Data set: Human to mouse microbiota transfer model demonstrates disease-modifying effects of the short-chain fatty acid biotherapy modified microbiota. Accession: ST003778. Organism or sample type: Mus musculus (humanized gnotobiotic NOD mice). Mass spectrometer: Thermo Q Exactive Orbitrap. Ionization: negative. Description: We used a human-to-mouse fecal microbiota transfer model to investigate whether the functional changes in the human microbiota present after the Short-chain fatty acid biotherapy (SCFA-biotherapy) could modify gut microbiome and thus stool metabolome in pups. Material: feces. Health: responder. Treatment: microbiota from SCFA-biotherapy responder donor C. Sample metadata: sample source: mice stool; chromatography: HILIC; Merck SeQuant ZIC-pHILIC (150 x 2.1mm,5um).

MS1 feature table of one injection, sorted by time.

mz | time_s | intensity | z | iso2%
313.1058 | 465 | 7.9e5 | - | -
249.0880 | 466 | 1.8e6 | - | -
256.2362 | 466 | 7.6e5 | - | -
297.1455 | 466 | 5.9e5 | - | -
403.1492 | 466 | 5.2e5 | - | -
412.1245 | 466 | 5.0e5 | - | -
219.1236 | 467 | 5.7e5 | - | -
221.0929 | 468 | 4.7e5 | - | -
164.0715 | 468 | 4.5e5 | - | -
265.1077 | 469 | 1.0e6 | - | -
134.0611 | 469 | 9.7e5 | - | -
459.1293 | 469 | 7.3e5 | - | -
226.0178 | 469 | 5.7e5 | - | -
277.2172 | 469 | 5.2e5 | - | -
356.0982 | 469 | 4.8e5 | - | -
215.1033 | 469 | 3.6e5 | - | -
320.1137 | 470 | 4.6e5 | - | -
298.1297 | 470 | 3.9e5 | - | -
232.0725 | 470 | 3.4e5 | - | -
318.1097 | 471 | 2.0e6 | - | -
245.0583 | 471 | 1.3e6 | - | -
228.0335 | 471 | 7.3e5 | - | -
218.0668 | 471 | 6.0e5 | - | -
326.1237 | 471 | 5.3e5 | - | -
246.1345 | 471 | 4.2e5 | - | -
247.0713 | 471 | 4.1e5 | - | -
426.1597 | 471 | 4.1e5 | - | -
364.1033 | 471 | 4.0e5 | - | -
280.2362 | 472 | 1.2e6 | - | -
367.1622 | 472 | 6.6e5 | - | -
234.0881 | 472 | 6.1e5 | - | -
382.1139 | 472 | 4.8e5 | - | -
137.0356 | 472 | 4.6e5 | - | -
338.1234 | 472 | 4.2e5 | - | -
397.2226 | 472 | 4.1e5 | - | -
286.1288 | 472 | 3.7e5 | - | -
381.1397 | 472 | 3.4e5 | - | -
168.0776 | 472 | 3.4e5 | - | -
181.0687 | 473 | 1.3e6 | - | -
189.0556 | 473 | 7.3e5 | - | -
227.0759 | 473 | 4.1e5 | - | -
267.0988 | 473 | 4.0e5 | - | -
473.3628 | 473 | 3.2e5 | - | -
129.0556 | 474 | 1.9e6 | - | -
363.1454 | 474 | 9.2e5 | - | -
398.1442 | 474 | 5.3e5 | - | -
335.1247 | 474 | 5.0e5 | - | -
567.1353 | 474 | 4.3e5 | - | -
396.1016 | 474 | 4.2e5 | - | -
129.0193 | 474 | 4.0e5 | - | -
314.1732 | 474 | 3.8e5 | - | -
339.0717 | 474 | 3.5e5 | - | -
349.0024 | 475 | 1.2e6 | - | -
609.2635 | 475 | 9.3e5 | - | -
261.0981 | 475 | 9.1e5 | - | -
267.1462 | 475 | 6.7e5 | - | -
251.0768 | 475 | 5.3e5 | - | -
111.0450 | 475 | 5.2e5 | - | -
284.1619 | 475 | 3.9e5 | - | -
218.0126 | 475 | 3.8e5 | - | -
353.1965 | 475 | 3.4e5 | - | -
349.1520 | 475 | 1.4e6 | - | -
464.1678 | 475 | 7.1e5 | - | -
173.9975 | 475 | 6.3e5 | - | -
203.0351 | 475 | 6.1e5 | - | -
365.0869 | 475 | 5.1e5 | - | -
151.0070 | 475 | 4.8e5 | - | -
255.0990 | 475 | 4.3e5 | - | -
332.0621 | 475 | 3.4e5 | - | -
187.0377 | 476 | 1.3e6 | - | -
283.2643 | 476 | 6.6e5 | - | -
347.1455 | 476 | 5.8e5 | - | -
207.0864 | 476 | 5.5e5 | - | -
109.0406 | 476 | 5.4e5 | - | -
233.0455 | 476 | 4.9e5 | - | -
168.9992 | 476 | 4.5e5 | - | -
157.0140 | 476 | 3.9e5 | - | -
165.0787 | 477 | 1.7e6 | - | -
262.0858 | 477 | 1.2e6 | - | -
293.1757 | 477 | 1.2e6 | - | -
253.1081 | 477 | 1.1e6 | - | -
397.1725 | 477 | 8.9e5 | - | -
254.1146 | 477 | 8.3e5 | - | -
153.0305 | 477 | 8.3e5 | - | -
269.1141 | 477 | 7.4e5 | - | -
451.3282 | 477 | 6.2e5 | - | -
609.7656 | 477 | 5.5e5 | - | -
274.1407 | 477 | 4.9e5 | - | -
233.0320 | 477 | 4.3e5 | - | -
291.0486 | 477 | 4.0e5 | - | -
269.1392 | 477 | 3.9e5 | - | -
183.0133 | 477 | 3.6e5 | - | -
193.0592 | 477 | 3.1e5 | - | -
165.0823 | 478 | 1.1e6 | - | -
201.0226 | 478 | 6.1e5 | - | -
358.1978 | 478 | 5.3e5 | - | -
315.0716 | 478 | 4.9e5 | - | -
353.1340 | 478 | 4.0e5 | - | -
203.0832 | 478 | 4.0e5 | - | -
263.0226 | 478 | 3.8e5 | - | -
354.1190 | 479 | 6.2e5 | - | -
415.1812 | 479 | 5.2e5 | - | -
348.1205 | 479 | 4.6e5 | - | -
375.1772 | 479 | 3.0e5 | - | -
554.1398 | 480 | 2.4e6 | 1 | -
301.0562 | 480 | 2.2e6 | - | -
359.1455 | 480 | 8.9e5 | - | -
318.1669 | 480 | 6.6e5 | - | -
229.0353 | 480 | 5.0e5 | - | -
231.0769 | 480 | 4.6e5 | - | -
317.0856 | 480 | 4.0e5 | - | -
226.1083 | 480 | 3.7e5 | - | -
218.0753 | 480 | 3.7e5 | - | -
221.0125 | 481 | 8.3e5 | - | -
199.0722 | 481 | 8.0e5 | - | -
323.1244 | 481 | 6.5e5 | - | -
280.0942 | 481 | 6.0e5 | - | -
116.0504 | 481 | 4.5e5 | - | -
96.9696 | 481 | 3.5e5 | - | -
169.0175 | 482 | 1.0e6 | - | -
171.0661 | 482 | 4.7e5 | - | -
392.1807 | 482 | 3.8e5 | - | -
281.1129 | 482 | 3.6e5 | - | -
435.1754 | 482 | 3.5e5 | - | -
242.2206 | 482 | 3.2e5 | - | -
637.3063 | 482 | 3.0e5 | - | -
328.0860 | 483 | 2.5e6 | - | -
238.0353 | 483 | 2.1e6 | - | -
272.0763 | 483 | 2.0e6 | - | -
193.0981 | 483 | 1.5e6 | - | -
333.0965 | 483 | 1.4e6 | - | -
326.0881 | 483 | 5.8e5 | - | -
223.0721 | 483 | 5.5e5 | - | -
439.1717 | 483 | 4.6e5 | - | -
179.0825 | 483 | 4.1e5 | - | -
207.0769 | 483 | 3.9e5 | - | -
144.0453 | 484 | 2.7e6 | - | -
311.0767 | 484 | 1.6e6 | - | -
217.0911 | 484 | 8.7e5 | - | -
257.1142 | 484 | 6.4e5 | - | -
343.1504 | 484 | 6.2e5 | - | -
174.0973 | 484 | 5.0e5 | - | -
182.0209 | 484 | 3.9e5 | - | -
403.1226 | 484 | 3.9e5 | - | -
329.1828 | 484 | 3.6e5 | - | -
275.0587 | 484 | 3.5e5 | - | -
139.0036 | 485 | 1.1e6 | - | -
385.1722 | 485 | 7.8e5 | - | -
381.1922 | 485 | 7.3e5 | - | -
282.0286 | 485 | 6.0e5 | - | -
154.9808 | 485 | 5.1e5 | - | -
172.0402 | 485 | 3.9e5 | - | -
221.0931 | 485 | 3.4e5 | - | -
190.0327 | 485 | 2.0e6 | 1 | -
190.0737 | 485 | 1.2e6 | - | -
297.0612 | 485 | 1.1e6 | - | -
311.1041 | 485 | 7.2e5 | - | -
397.2218 | 485 | 2.9e5 | - | -
305.1154 | 486 | 7.0e5 | - | -
241.1079 | 486 | 6.8e5 | - | -
152.9862 | 486 | 6.0e5 | - | -
166.0448 | 486 | 5.9e5 | - | -
309.1096 | 486 | 5.7e5 | - | -
333.0283 | 486 | 5.5e5 | - | -
293.1144 | 486 | 5.0e5 | - | -
195.0773 | 486 | 4.5e5 | - | -
375.1556 | 486 | 4.3e5 | - | -
107.0607 | 486 | 3.9e5 | - | -
320.1136 | 486 | 3.8e5 | - | -
301.1654 | 486 | 3.3e5 | - | -
215.0924 | 486 | 3.1e5 | - | -
192.0562 | 487 | 2.0e6 | - | -
258.0625 | 487 | 6.0e5 | - | -
376.1032 | 487 | 3.9e5 | - | -
172.0978 | 487 | 3.4e5 | - | -
311.1244 | 488 | 2.6e6 | 1 | -
231.0985 | 488 | 6.5e5 | - | -
333.0075 | 488 | 5.0e5 | - | -
167.0462 | 488 | 4.7e5 | - | -
130.0873 | 488 | 4.7e5 | - | -
293.1505 | 488 | 3.9e5 | - | -
285.1098 | 488 | 2.9e5 | - | -
184.1091 | 489 | 2.7e6 | - | -
230.0759 | 489 | 1.5e6 | - | -
675.3888 | 489 | 1.3e6 | 1 | -
361.1283 | 489 | 9.9e5 | - | -
125.8998 | 489 | 8.5e5 | - | -
245.0123 | 489 | 7.1e5 | - | -
595.1292 | 489 | 6.8e5 | - | -
528.2301 | 489 | 4.8e5 | - | -
329.1037 | 489 | 4.6e5 | - | -
267.0178 | 489 | 4.4e5 | - | -
337.1402 | 489 | 4.4e5 | - | -
231.0768 | 489 | 4.3e5 | - | -
342.1496 | 489 | 4.0e5 | - | -
365.1676 | 489 | 4.0e5 | - | -
112.9855 | 489 | 3.5e5 | - | -
169.0981 | 489 | 3.1e5 | - | -
206.0127 | 490 | 2.3e6 | - | -
175.0247 | 490 | 2.3e6 | - | -
255.0880 | 490 | 2.3e6 | - | -
123.9020 | 490 | 1.4e6 | - | -
301.0918 | 490 | 1.0e6 | - | -
282.2519 | 490 | 6.7e5 | - | -
168.0301 | 490 | 6.5e5 | - | -
166.0535 | 490 | 6.3e5 | - | -
351.1812 | 490 | 6.1e5 | - | -
359.0963 | 490 | 5.6e5 | - | -
205.0350 | 490 | 5.4e5 | - | -
118.9807 | 490 | 4.6e5 | - | -
297.5632 | 490 | 4.0e5 | - | -
293.0666 | 490 | 3.4e5 | - | -
284.1610 | 490 | 3.1e5 | - | -
384.1296 | 490 | 2.9e5 | - | -
207.0391 | 491 | 9.6e5 | - | -
442.1942 | 491 | 5.2e5 | - | -
317.1353 | 491 | 4.3e5 | - | -
157.0141 | 491 | 3.6e5 | - | -
151.0399 | 491 | 3.4e5 | - | -
412.1251 | 491 | 3.1e5 | - | -
380.1340 | 491 | 3.0e5 | - | -
341.1474 | 492 | 2.3e6 | - | -
364.1633 | 492 | 1.4e6 | - | -
211.0976 | 492 | 5.4e5 | - | -
180.0302 | 492 | 3.5e5 | - | -
412.1536 | 492 | 3.0e5 | - | -
114.0685 | 493 | 1.6e6 | - | -
265.0925 | 493 | 1.3e6 | - | -
278.1149 | 493 | 4.6e5 | - | -
633.2931 | 493 | 4.1e5 | - | -
267.0984 | 493 | 3.8e5 | - | -
282.0618 | 493 | 3.5e5 | - | -
284.1133 | 493 | 3.3e5 | - | -
214.0719 | 494 | 2.9e6 | - | -
162.0560 | 494 | 8.4e5 | - | -
218.0129 | 494 | 6.1e5 | - | -
247.0714 | 494 | 5.4e5 | - | -
135.0450 | 494 | 3.8e5 | - | -
131.0712 | 494 | 3.8e5 | - | -
319.1300 | 494 | 3.5e5 | - | -
397.1716 | 494 | 3.2e5 | - | -
226.0911 | 495 | 1.5e6 | - | -
247.0603 | 495 | 7.2e5 | - | -
332.0984 | 495 | 6.3e5 | - | -
331.0826 | 495 | 5.1e5 | - | -
152.0352 | 495 | 4.4e5 | - | -
246.0448 | 495 | 3.8e5 | - | -
293.1144 | 495 | 3.5e5 | - | -
345.1786 | 495 | 3.4e5 | - | -
176.0751 | 495 | 2.6e6 | 1 | -
131.0825 | 495 | 8.1e5 | - | -
152.0716 | 495 | 7.4e5 | - | -
232.0468 | 495 | 6.4e5 | - | -
145.0142 | 496 | 2.2e6 | - | -
202.0718 | 496 | 2.1e6 | - | -
211.0279 | 496 | 1.1e6 | - | -
222.1247 | 496 | 7.4e5 | - | -
339.0715 | 496 | 4.5e5 | - | -
321.1455 | 496 | 4.4e5 | - | -
239.0922 | 496 | 4.3e5 | - | -
276.1095 | 496 | 4.1e5 | - | -
109.0293 | 496 | 3.6e5 | - | -
187.0804 | 496 | 3.2e5 | - | -
167.0347 | 497 | 1.4e6 | - | -
163.0069 | 497 | 8.5e5 | - | -
258.0442 | 497 | 5.3e5 | - | -
260.0772 | 497 | 4.4e5 | - | -
161.0592 | 497 | 3.2e5 | - | -
258.9610 | 498 | 6.1e5 | - | -
288.0817 | 498 | 5.4e5 | - | -
376.1520 | 498 | 5.0e5 | - | -
271.0944 | 498 | 4.9e5 | - | -
236.0234 | 498 | 4.0e5 | - | -
464.1776 | 498 | 3.6e5 | - | -
123.0324 | 498 | 3.2e5 | - | -
134.0471 | 498 | 3.1e5 | - | -
333.1337 | 499 | 1.3e6 | 1 | -
126.0672 | 499 | 5.6e5 | - | -
260.9589 | 499 | 4.8e5 | - | -
350.0717 | 499 | 4.6e5 | - | -
399.0827 | 499 | 4.4e5 | - | -
130.0872 | 499 | 3.5e5 | - | -
127.0035 | 499 | 3.5e5 | - | -
149.0466 | 499 | 3.3e5 | - | -
374.1352 | 499 | 3.2e5 | - | -
344.1824 | 499 | 2.9e5 | - | -
273.1342 | 499 | 2.8e5 | - | -
350.1840 | 500 | 4.9e5 | - | -
480.2189 | 500 | 4.7e5 | - | -
186.0408 | 500 | 4.2e5 | - | -
140.0352 | 500 | 3.9e5 | - | -
330.1189 | 500 | 3.9e5 | - | -
403.1496 | 500 | 3.2e5 | - | -
180.0957 | 500 | 2.9e5 | - | -
358.1981 | 501 | 4.1e5 | - | -
301.1408 | 501 | 4.0e5 | - | -
356.1466 | 501 | 3.1e5 | - | -
359.1147 | 502 | 4.7e5 | - | -
271.1302 | 502 | 4.1e5 | - | -
435.1770 | 502 | 2.8e5 | - | -
141.0556 | 503 | 7.2e5 | - | -
323.0976 | 503 | 5.0e5 | - | -
181.0982 | 503 | 4.5e5 | - | -
394.1139 | 503 | 3.5e5 | - | -
397.1720 | 503 | 3.4e5 | - | -
141.0193 | 504 | 1.1e6 | - | -
348.1200 | 504 | 1.0e6 | - | -
371.0614 | 504 | 6.1e5 | - | -
379.1760 | 504 | 6.1e5 | - | -
289.5660 | 504 | 5.0e5 | - | -
224.0673 | 504 | 3.9e5 | - | -
398.1389 | 504 | 3.6e5 | - | -
263.0772 | 504 | 3.1e5 | - | -
372.2141 | 504 | 2.8e5 | - | -
103.0400 | 504 | 7.2e5 | - | -
315.1677 | 504 | 6.7e5 | - | -
300.1212 | 504 | 3.7e5 | - | -
273.0614 | 504 | 3.2e5 | - | -
169.0142 | 505 | 5.3e5 | - | -
253.0831 | 505 | 4.0e5 | - | -
119.0348 | 505 | 3.5e5 | - | -
303.1447 | 505 | 3.3e5 | - | -
160.0614 | 506 | 1.2e6 | - | -
197.0566 | 506 | 6.0e5 | - | -
212.0927 | 506 | 5.6e5 | - | -
327.0717 | 506 | 2.9e5 | - | -
154.0621 | 507 | 1.4e6 | - | -
579.1345 | 507 | 9.7e5 | 1 | -
151.0400 | 507 | 3.8e5 | - | -
237.0769 | 507 | 3.5e5 | - | -
227.0229 | 507 | 3.4e5 | - | -
216.0511 | 508 | 2.0e6 | - | -
258.1455 | 508 | 1.7e6 | - | -
180.0665 | 508 | 1.1e6 | - | -
281.1264 | 508 | 7.8e5 | - | -
209.0818 | 508 | 5.1e5 | - | -
113.0355 | 508 | 5.0e5 | - | -
415.1827 | 508 | 3.9e5 | - | -
99.0086 | 508 | 3.6e5 | - | -
399.1015 | 509 | 1.4e6 | - | -
461.1079 | 509 | 8.9e5 | - | -
233.0124 | 509 | 4.5e5 | - | -
300.0724 | 509 | 4.2e5 | - | -
227.1038 | 509 | 3.1e5 | - | -
412.1247 | 509 | 2.9e5 | - | -
283.0641 | 510 | 2.5e6 | - | -
253.0716 | 510 | 1.8e6 | - | -
249.0878 | 510 | 1.2e6 | - | -
563.1512 | 510 | 1.0e6 | - | -
178.0509 | 510 | 7.0e5 | - | -
167.0459 | 510 | 6.1e5 | - | -
136.9913 | 510 | 5.9e5 | - | -
276.0984 | 510 | 4.5e5 | - | -
108.0453 | 510 | 4.2e5 | - | -
440.1494 | 510 | 4.2e5 | - | -
256.0659 | 510 | 3.6e5 | - | -
292.0832 | 510 | 3.5e5 | - | -
316.1039 | 510 | 3.1e5 | - | -
110.0246 | 510 | 3.0e5 | - | -
243.0983 | 511 | 7.0e5 | - | -
183.0490 | 511 | 4.0e5 | - | -
220.0283 | 511 | 3.7e5 | - | -
113.0607 | 511 | 3.7e5 | - | -
486.2094 | 511 | 3.6e5 | - | -
319.1298 | 511 | 3.6e5 | - | -
284.0896 | 511 | 3.3e5 | - | -
235.1190 | 511 | 3.3e5 | - | -
191.0826 | 511 | 3.2e5 | - | -
253.1195 | 511 | 2.9e5 | - | -
332.1212 | 511 | 2.8e5 | - | -
314.1372 | 512 | 1.2e6 | - | -
183.0297 | 512 | 1.1e6 | - | -
158.0457 | 512 | 6.7e5 | - | -
260.0860 | 512 | 4.3e5 | - | -
287.1255 | 512 | 3.8e5 | - | -
330.1189 | 512 | 3.1e5 | - | -
125.0436 | 512 | 2.7e5 | - | -
251.0560 | 513 | 1.7e6 | - | -
283.5659 | 513 | 6.2e5 | - | -
201.0879 | 513 | 4.0e5 | - | -
244.0466 | 513 | 3.6e5 | - | -
350.1250 | 513 | 3.5e5 | - | -
338.1242 | 513 | 3.4e5 | - | -
226.1084 | 513 | 3.1e5 | - | -
331.1189 | 514 | 1.4e6 | - | -
302.0815 | 514 | 1.2e6 | - | -
200.0647 | 514 | 1.2e6 | - | -
190.0726 | 514 | 1.0e6 | - | -
248.0784 | 514 | 4.7e5 | - | -
239.0673 | 514 | 4.0e5 | - | -
564.1535 | 514 | 3.0e5 | - | -
349.1403 | 514 | 2.8e5 | - | -
172.0332 | 515 | 7.7e5 | - | -
253.0832 | 515 | 3.3e5 | - | -
309.1457 | 515 | 3.2e5 | - | -
215.0926 | 515 | 3.0e5 | - | -
192.0666 | 515 | 1.7e6 | - | -
248.1037 | 515 | 1.5e6 | - | -
206.9967 | 515 | 1.5e6 | - | -
111.0088 | 515 | 5.4e5 | - | -
